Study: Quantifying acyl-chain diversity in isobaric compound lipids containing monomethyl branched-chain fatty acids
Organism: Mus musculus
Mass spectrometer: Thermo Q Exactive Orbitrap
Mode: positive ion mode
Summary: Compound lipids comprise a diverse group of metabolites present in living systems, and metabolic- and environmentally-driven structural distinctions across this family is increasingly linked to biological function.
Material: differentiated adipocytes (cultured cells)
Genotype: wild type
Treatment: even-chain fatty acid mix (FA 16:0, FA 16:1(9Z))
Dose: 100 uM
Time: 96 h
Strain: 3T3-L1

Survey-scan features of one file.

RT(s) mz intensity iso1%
1330 699.5526 3.5e6 45
1330 547.4718 3.2e6 42
1330 722.6289 2.7e6 50
1330 815.6703 9.9e5 59
1330 819.7063 5.0e5 -
1331 720.6130 1.9e6 53
1331 810.6382 6.9e5 61
1331 715.5272 6.1e5 43
1332 397.3306 9.3e5 28
1332 675.5431 8.4e5 -
1333 616.6027 1.0e6 45
1333 770.6506 9.2e5 49
1333 634.6132 8.2e5 53
1334 579.5343 1.4e6 43
1334 844.6778 1.3e6 52
1334 619.5269 1.3e6 40
1334 395.3148 1.2e6 30
1334 796.6654 6.7e5 67
1334 754.6544 5.2e5 53
1335 640.5873 2.1e6 41
1335 689.5111 1.3e6 48
1335 645.5425 1.1e6 48
1335 605.5500 6.0e5 42
1335 409.3307 5.6e5 26
1336 614.5716 9.7e5 -
1336 341.3045 8.3e5 25
1336 563.5033 7.6e5 39
1336 339.2888 6.0e5 -
1336 313.2731 4.8e5 -
1337 647.5215 2.4e6 -
1337 383.3150 9.8e5 25
1337 663.4957 5.0e5 39
1338 834.7178 2.0e6 56
1338 537.4874 5.4e5 40
1339 839.6746 1.1e6 57
1339 735.7337 4.0e5 64
1340 732.5531 1.7e6 -
1340 765.6787 9.2e5 -
1340 729.5426 8.1e5 54
1340 782.5671 4.3e5 -
1340 841.6881 2.4e6 56
1340 437.3619 9.7e5 26
1340 732.6126 6.3e5 50
1341 836.7327 3.2e6 58
1341 465.3763 1.7e6 -
1341 369.2993 1.7e6 21
1341 780.6697 1.6e6 53
1341 521.4563 8.4e5 -
1341 806.6865 7.5e5 55
1341 577.5181 6.6e5 41
1341 778.6548 5.6e5 45
1341 785.6235 4.7e5 65
1341 802.6972 3.8e5 -
1342 680.5819 2.6e6 44
1342 565.5663 1.5e6 40
1342 663.4534 1.5e6 47
1342 764.5734 1.5e6 55
1342 640.5509 1.4e6 -
1342 750.5590 1.3e6 45
1342 648.5250 1.0e6 -
1342 652.5507 9.5e5 -
1342 822.7538 9.2e5 67
1342 666.5670 8.7e5 -
1342 628.5513 8.5e5 -
1342 822.7191 8.4e5 -
1342 820.7399 7.8e5 -
1342 551.5033 7.4e5 34
1342 850.7851 6.7e5 -
1342 626.5353 6.4e5 45
1342 746.6288 4.0e5 53
1342 758.6299 3.8e5 43
1343 794.6861 4.0e6 58
1343 632.6302 9.8e5 51
1343 768.6697 3.9e5 -
1345 810.7175 2.4e6 55
1345 519.4404 7.3e5 -
1345 874.7488 4.9e5 60
1346 815.6723 1.7e6 62
1346 850.7480 1.3e6 58
1346 644.5953 1.2e6 48
1346 855.7040 1.1e6 51
1346 561.4874 8.8e5 39
1346 790.6923 6.4e5 56
1346 269.2260 3.9e5 -
1346 549.4877 3.1e6 40
1346 762.6604 1.4e6 58
1346 848.7333 1.2e6 57
1346 535.4719 1.2e6 35
1346 552.5711 8.1e5 41
1346 853.6888 5.6e5 62
1346 523.4722 4.7e5 -
1346 876.7255 4.3e5 58
1347 739.5843 2.2e6 54
1347 411.3464 1.3e6 34
1347 829.6875 1.3e6 61
1347 825.7362 8.5e5 -
1347 776.6759 6.4e5 54
1347 804.7073 6.0e5 44
1347 603.5485 5.5e5 44
1347 1353.1217 4.1e5 47
1348 818.7221 5.9e5 39
1349 744.5918 1.3e6 55
1350 727.5648 2.4e6 54
1350 749.5478 4.9e5 -
1353 670.6116 1.2e6 43
1353 630.6179 3.9e6 44
1353 648.6288 3.8e6 43
1353 654.5669 5.4e5 46
1354 703.5266 1.9e6 47
1354 768.6677 4.9e5 -
1354 1352.1173 4.0e5 -
1355 752.6752 4.1e6 -
1355 409.3305 2.6e6 29
1355 577.5187 1.5e6 45
1356 1326.1013 4.8e5 83
1357 712.6432 4.0e6 47
1357 551.5030 2.1e6 39
1357 837.7364 1.5e6 -
1357 451.3777 4.1e5 29
1357 1300.0872 4.1e5 75
1358 726.6593 3.6e6 45
1358 727.5841 2.7e6 45
1358 740.6746 2.4e6 49
1358 699.6309 1.8e6 26
1358 677.5113 1.4e6 44
1358 786.6329 7.5e5 58
1358 743.5579 4.7e5 54
1359 824.7328 1.4e6 -
1359 761.6473 7.4e5 -
1359 381.2992 4.0e5 -
1361 760.6444 1.3e6 -
1361 888.7645 1.1e6 75
1362 575.5028 2.0e6 43
1362 847.7378 6.8e5 -
1362 893.7210 4.4e5 53
1363 864.7639 3.4e6 62
1363 869.7192 2.2e6 58
1363 890.7803 1.0e6 61
1363 946.8425 4.1e5 66
1363 918.8115 3.9e5 62
1364 843.7038 4.3e6 54
1364 862.7487 3.7e6 56
1364 547.4717 3.4e6 38
1364 867.7054 1.8e6 57
1364 821.7218 1.1e6 -
1364 803.7117 8.3e5 -
1364 880.7953 7.1e5 58
1364 908.8263 6.0e5 47
1364 906.8117 5.9e5 61
1364 829.7270 5.8e5 68
1364 573.4873 5.4e5 -
1364 920.8271 5.2e5 61
1364 932.8273 4.7e5 70
1364 895.8140 4.3e5 -
1364 922.8413 4.2e5 -
1364 777.6780 4.1e5 -
1365 753.5998 1.2e6 52
1365 866.7079 9.2e5 -
1365 523.4719 6.7e5 32
1365 859.6782 5.5e5 47
1366 618.6177 2.2e6 45
1366 636.6284 1.9e6 45
1366 621.6284 1.0e6 49
1366 722.7486 6.6e5 46
1366 658.6108 5.6e5 43
1366 654.5664 5.4e5 -
1366 708.7330 4.4e5 52
1366 717.5424 7.0e5 45
1367 786.6607 9.9e5 58
1368 701.5681 4.2e6 45
1368 423.3460 6.7e5 23
1371 675.5526 1.8e6 47
1371 397.3302 1.1e6 26
1372 645.5425 3.8e5 36
1372 369.3357 9.6e5 27
1372 535.5076 8.9e5 34
1372 852.7266 4.2e5 73
1373 793.7096 1.6e6 -
1373 465.3933 1.4e6 33
1373 757.5734 1.2e6 55
1373 640.5866 1.2e6 47
1373 607.5652 1.2e6 47
1373 866.7078 9.3e5 -
1373 647.5580 5.7e5 44
1374 642.6020 6.9e5 41
1375 765.6764 2.8e6 -
1375 808.6975 7.0e5 60
1375 341.3042 4.2e5 -
1376 519.4401 5.1e5 -
1376 782.6816 4.3e5 63
1377 654.5668 4.6e5 -
1377 840.6926 3.8e5 -
1378 780.7059 3.6e6 48
1378 857.7191 1.7e6 53
1378 774.6598 1.2e6 51
1378 812.6751 1.1e6 52
1378 878.7794 8.8e5 58
1378 780.6696 7.9e5 51
1378 883.7349 6.9e5 55
1378 1434.1945 4.0e5 67
1378 399.3463 3.8e5 -
1379 766.6904 3.5e6 48
1379 794.7215 2.5e6 56
1379 852.7635 1.7e6 55
1379 437.3618 1.4e6 31
1379 731.5583 1.3e6 46
1379 850.7483 1.3e6 59
1379 439.3777 1.0e6 35
1379 812.7323 8.5e5 55
1379 817.6875 7.0e5 48
1379 879.7442 4.5e5 30
1380 563.5028 1.1e6 36
1380 855.7051 6.6e5 57
1380 491.4086 6.1e5 -
1380 881.7202 5.9e5 48
1382 790.6900 4.0e6 55
1382 818.7229 1.9e6 56
1382 804.7070 1.6e6 -
1382 876.7641 8.5e5 75
1382 831.7019 6.4e5 70
1382 826.7474 6.3e5 61
1382 537.4873 6.2e5 38
1383 832.7383 1.8e6 57
1383 846.7539 1.4e6 -
1383 783.5905 9.5e5 66
1383 878.7421 7.8e5 -
1383 806.6851 5.7e5 52
1384 737.7464 5.4e5 61
1385 672.6263 2.0e6 49
1385 793.6313 1.3e6 55
1385 751.7647 4.7e5 56
1385 264.2680 4.2e5 -
1385 463.3776 4.2e5 -
1385 580.6021 5.2e5 -
1386 411.3461 1.9e6 30
1386 754.6908 1.8e6 67
1386 768.7056 1.3e6 49
1386 732.6154 4.1e5 40
1387 689.5683 3.4e6 43
1387 740.6749 2.0e6 45
1387 713.6419 1.9e6 25
1387 800.6753 6.7e5 -
1387 705.5421 5.6e5 51
1389 838.6912 1.1e6 59
1390 800.7152 2.1e6 49
1390 786.6993 1.8e6 50
1390 721.5768 1.3e6 48
1390 772.6837 4.8e5 49
1390 869.6635 3.8e5 58
1391 864.7068 2.0e6 63
1391 479.4089 6.0e5 40
1391 880.7215 3.9e5 -
1392 805.7092 1.9e6 -
1392 861.7729 7.1e5 -
1393 846.7538 1.6e6 66
1393 797.6058 9.5e5 56
1393 771.5890 9.2e5 48
1393 505.4242 5.6e5 38
1393 854.7066 5.3e5 -
1393 523.5074 3.8e5 -
1394 892.7955 1.2e6 60
1394 587.5028 8.7e5 38
1394 745.5734 6.9e5 49
1394 453.3935 4.5e5 41
1395 576.5063 7.6e5 -
1395 894.8100 7.4e5 54
1395 451.3776 4.7e5 32
1396 897.7505 7.5e5 61
1396 826.6917 5.9e5 50
1397 866.7794 2.8e6 52
1397 871.7343 2.4e6 51
1397 577.5187 1.8e6 42
1397 890.7798 1.3e6 61
1397 849.7532 5.1e5 -
1398 864.7641 2.2e6 58
1398 895.7371 9.0e5 -
1398 551.5032 2.2e6 33
1398 840.7636 2.0e6 56
1398 845.7180 1.7e6 50
1398 703.5839 1.0e6 51
1398 823.7379 4.1e5 -
1399 870.7211 7.5e5 -
1399 652.6597 4.4e5 48
1400 682.5972 5.9e5 46
1400 654.5663 4.9e5 -
1400 890.7226 3.8e5 70
1401 873.6784 6.7e5 55
1401 425.3617 4.1e5 28
1402 807.6468 9.9e5 53
1402 858.7563 3.9e5 -
1404 840.7060 3.8e6 60
1404 819.6472 1.1e6 63
1404 845.6614 9.9e5 48
1405 817.6097 3.4e6 60
1405 882.7290 6.3e5 -
1405 896.7417 4.9e5 -
1405 833.5840 3.8e5 -
1406 840.6786 1.1e6 -
1406 839.6654 7.9e5 -
1406 883.7349 6.3e5 -
1406 535.3781 6.0e5 33
1406 467.3147 5.8e5 40
1406 713.5483 5.7e5 55
1406 399.2522 5.0e5 -
1406 603.4393 4.8e5 -
1406 441.2993 4.2e5 -
1407 785.6061 1.8e6 54
1407 878.7232 1.4e6 79
1407 645.4866 6.0e5 46
1407 577.4252 4.4e5 48
1408 852.7075 9.6e5 62
1408 894.7361 8.1e5 -
1408 880.7591 5.2e5 -
1408 826.6910 4.0e5 -
1408 523.3777 3.9e5 -
1410 811.6197 4.2e6 42
1410 1568.3050 2.4e6 95
1410 1542.2892 2.2e6 115
1410 873.6833 6.4e5 -
1410 854.6088 6.3e5 52
1410 853.6063 6.0e5 -
1411 773.6622 8.8e5 58
1411 765.5830 6.0e5 -
1411 885.7487 4.6e5 -
1412 822.7523 3.7e6 51
1412 521.4563 2.5e6 30
1412 467.4091 1.4e6 42
1412 791.6333 1.3e6 -
1412 906.7744 4.8e5 -
1412 747.6483 4.4e5 62
1412 465.3933 1.9e6 32
1412 871.6783 1.6e6 67
1412 1516.2736 1.4e6 104
1413 840.7067 4.3e6 53
1413 794.7189 3.5e6 56
1413 738.7289 6.7e5 -
1414 790.7517 1.0e6 -
1414 759.5885 8.6e5 57
1414 878.7794 7.9e5 -
1414 824.7606 4.8e5 -
1415 537.5230 1.2e6 37
1415 642.6019 1.1e6 39
1415 369.3356 1.1e6 -
1415 1490.2559 6.0e5 118
1416 480.3947 5.9e5 -
1418 439.3774 1.0e6 28
1418 899.7642 4.1e5 -
1418 886.7857 1.9e6 59
1418 900.8022 1.6e6 53
1418 717.5989 1.4e6 53
1418 782.7200 1.3e6 57
1418 796.7318 9.5e5 46
1418 769.7074 6.0e5 39
1418 942.7533 5.0e5 60
1419 872.7698 1.8e6 62
1419 858.7545 1.6e6 59
1419 545.4562 5.3e5 42
1420 837.6372 1.2e6 65
1420 892.7912 5.5e5 74
1421 866.7770 7.7e5 60
1421 491.4088 7.2e5 -
1422 413.2654 3.1e6 26
1422 828.7059 2.6e6 58
1423 833.6610 5.2e5 -
1424 897.6927 4.2e6 68
1424 920.7681 1.3e6 56
1424 913.6667 6.0e5 68
1424 976.8321 4.8e5 72
1424 934.7856 4.8e5 90
1424 949.8031 4.5e5 78
1424 962.8153 6.1e5 60
1424 840.7604 4.0e5 -
1425 871.6781 1.7e6 54
1425 948.8001 4.6e5 -
1426 841.7089 1.4e6 -
1426 867.6210 5.6e5 66
1427 547.4713 3.6e6 42
1427 847.7566 3.3e6 -
1427 825.6357 3.2e6 52
1427 1570.3205 1.7e6 107
1427 1596.3348 1.4e6 119
1428 1544.3042 1.4e6 88
1428 801.6258 5.3e5 -
1428 371.1004 4.9e5 -
1429 507.4400 4.3e6 36
1429 561.4868 1.3e6 35
1429 481.4243 9.8e5 34
1429 787.6809 7.5e5 58
1430 808.7340 3.6e6 44
1430 519.4400 2.5e6 44
1430 836.7667 3.0e6 53
1430 493.4244 1.2e6 35
1430 479.4087 8.4e5 31
1430 761.6647 4.6e5 77
1431 880.7378 3.1e6 67
1431 535.4718 2.7e6 41
1431 778.6310 1.1e6 -
1431 1518.2875 6.3e5 108
1431 927.8175 4.2e5 -
1432 847.6777 3.1e6 59
